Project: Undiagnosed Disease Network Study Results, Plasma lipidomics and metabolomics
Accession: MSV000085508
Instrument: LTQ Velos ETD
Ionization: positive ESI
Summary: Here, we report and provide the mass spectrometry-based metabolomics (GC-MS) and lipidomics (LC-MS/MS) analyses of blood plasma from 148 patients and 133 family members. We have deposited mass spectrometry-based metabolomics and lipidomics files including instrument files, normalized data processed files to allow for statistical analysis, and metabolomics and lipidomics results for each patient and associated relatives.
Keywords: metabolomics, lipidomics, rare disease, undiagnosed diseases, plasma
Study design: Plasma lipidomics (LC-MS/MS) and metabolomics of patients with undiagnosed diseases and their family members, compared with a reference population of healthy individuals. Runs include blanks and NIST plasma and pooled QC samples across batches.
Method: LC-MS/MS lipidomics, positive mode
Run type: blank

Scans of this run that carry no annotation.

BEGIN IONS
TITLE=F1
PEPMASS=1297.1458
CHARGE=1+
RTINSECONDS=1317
1173.3053 3
1174.1215 15
1248.0428 32
1262.0709 100
1262.9745 4
1264.0695 18
1280.1156 4
END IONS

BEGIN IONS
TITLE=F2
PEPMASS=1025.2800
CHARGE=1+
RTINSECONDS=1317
311.3345 20
505.4508 20
609.2596 60
637.3600 22
639.4377 41
663.7689 20
753.4434 20
768.2133 29
782.5358 32
803.1024 86
804.0776 19
855.6485 34
863.4213 34
895.5298 34
921.3618 26
927.6788 21
936.1267 26
937.1431 100
938.0983 49
940.0394 23
955.4395 42
962.6017 48
964.8228 36
965.8919 23
990.0605 38
1007.1234 66
1008.0675 82
1008.9719 25
END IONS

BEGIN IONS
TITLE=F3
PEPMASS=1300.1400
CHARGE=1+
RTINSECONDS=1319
1177.0059 17
1251.1528 27
1263.8009 4
1265.0682 100
1267.0883 17
1283.1187 3
END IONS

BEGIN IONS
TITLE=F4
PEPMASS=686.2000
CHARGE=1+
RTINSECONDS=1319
149.0453 67
151.0423 11
207.0328 13
221.0848 58
222.0853 17
223.0807 23
225.0438 50
227.0401 15
239.0956 25
281.0522 23
283.0490 12
285.0105 32
287.0071 15
299.0625 22
341.0187 86
342.0188 50
343.0164 100
355.0709 55
356.0716 31
357.0685 54
359.0293 83
360.0294 47
361.0270 90
402.9851 20
429.0893 16
430.0903 14
431.0883 35
477.0037 12
END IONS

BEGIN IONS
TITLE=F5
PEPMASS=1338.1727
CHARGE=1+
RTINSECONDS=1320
505.3903 6
893.0126 5
895.8972 7
909.4949 6
923.8201 8
955.2448 6
997.3190 6
998.1793 7
1086.6898 6
1110.7528 6
1140.9641 16
1150.3687 7
1152.8534 6
1160.9648 9
1162.3390 6
1163.3480 5
1175.4136 6
1177.3914 10
1220.9401 6
1249.3031 5
1250.9354 100
1254.3181 15
1277.7797 7
1282.0240 5
1301.9816 10
1303.5502 6
1322.1377 7
1338.1561 18
END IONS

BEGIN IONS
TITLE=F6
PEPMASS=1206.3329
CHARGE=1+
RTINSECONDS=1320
266.9896 22
280.9246 26
341.0535 63
341.9708 28
355.2475 39
357.0786 20
428.9932 100
430.2105 39
445.1742 46
490.1910 16
563.1028 24
712.2244 34
947.6625 30
1017.1649 24
1061.4913 21
1100.2123 17
1117.1042 22
1119.3431 62
1133.1437 53
1145.7921 18
1156.0635 21
1163.8472 28
1168.8716 18
1170.1458 37
1171.4567 33
1172.1987 83
1174.2065 19
1190.3683 54
END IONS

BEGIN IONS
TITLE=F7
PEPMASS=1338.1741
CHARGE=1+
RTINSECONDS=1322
596.5259 5
597.3640 5
852.3510 10
866.0237 6
1023.6203 9
1051.9995 6
1085.2396 5
1085.8712 6
1088.2704 6
1099.8939 14
1102.1589 6
1116.4854 7
1162.1460 12
1175.2930 11
1176.3165 18
1220.7267 10
1236.9789 5
1247.1838 10
1248.3469 9
1249.4928 38
1250.2944 100
1253.5951 14
1278.5770 27
1279.8638 6
1302.7843 8
1306.9111 10
1320.1967 6
1322.3831 8
END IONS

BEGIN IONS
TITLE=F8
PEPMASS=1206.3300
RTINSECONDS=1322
280.9537 22
341.2878 30
354.3167 14
355.1567 25
371.2198 16
428.9545 99
441.4316 18
503.1011 98
760.6700 17
783.8241 16
819.9523 16
834.8585 14
845.3470 13
877.5161 18
895.1934 14
962.9840 16
983.0248 14
1037.6851 21
1043.2485 19
1099.4623 17
1105.2454 17
1118.1010 100
1119.0055 19
1119.8573 15
1145.9207 25
1169.3057 33
1170.4369 28
1171.3762 32
END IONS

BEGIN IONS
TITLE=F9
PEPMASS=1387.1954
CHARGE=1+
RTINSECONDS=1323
1073.1512 4
1087.1442 3
1147.0087 6
1160.5732 5
1161.2007 11
1175.1532 12
1191.0673 5
1235.0753 19
1247.1886 4
1248.2880 13
1249.1583 68
1262.6094 10
1263.2897 23
1264.2712 3
1265.1718 20
1265.9312 3
1281.0352 18
1323.1940 20
1335.5969 3
1337.0720 100
1337.7429 3
1338.8679 5
1352.2438 6
1353.1199 54
1355.2214 6
1370.9863 7
END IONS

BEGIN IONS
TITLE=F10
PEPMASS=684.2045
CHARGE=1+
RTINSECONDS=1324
147.0660 8
149.0453 33
167.0561 5
207.0329 9
221.0850 47
223.0638 6
225.0436 32
239.0953 16
267.0000 10
281.0517 19
285.0102 21
295.1043 4
299.0627 16
341.0187 100
355.0709 76
359.0293 90
400.9857 17
415.0367 4
418.9959 6
429.0896 43
475.0048 7
END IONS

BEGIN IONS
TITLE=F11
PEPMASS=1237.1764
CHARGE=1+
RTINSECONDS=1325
1027.0859 4
1100.4667 5
1101.1947 25
1115.1113 21
1131.2706 4
1188.1653 6
1189.2002 67
1203.0325 100
1204.4296 7
1205.1632 13
1220.2406 3
1221.1594 13
END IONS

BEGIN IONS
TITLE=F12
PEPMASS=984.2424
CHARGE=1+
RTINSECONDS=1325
265.0159 21
267.0581 27
269.1084 29
281.1245 33
282.1674 22
296.9775 22
299.0114 28
340.9816 61
341.9691 20
343.1602 28
355.1105 100
356.0843 45
357.1035 56
371.1101 96
372.0413 47
373.1740 34
431.2409 50
445.1712 69
446.1924 47
447.1212 28
503.2012 22
521.2632 25
539.1867 21
588.5349 21
877.2863 43
896.1271 25
966.4210 30
967.2606 27
END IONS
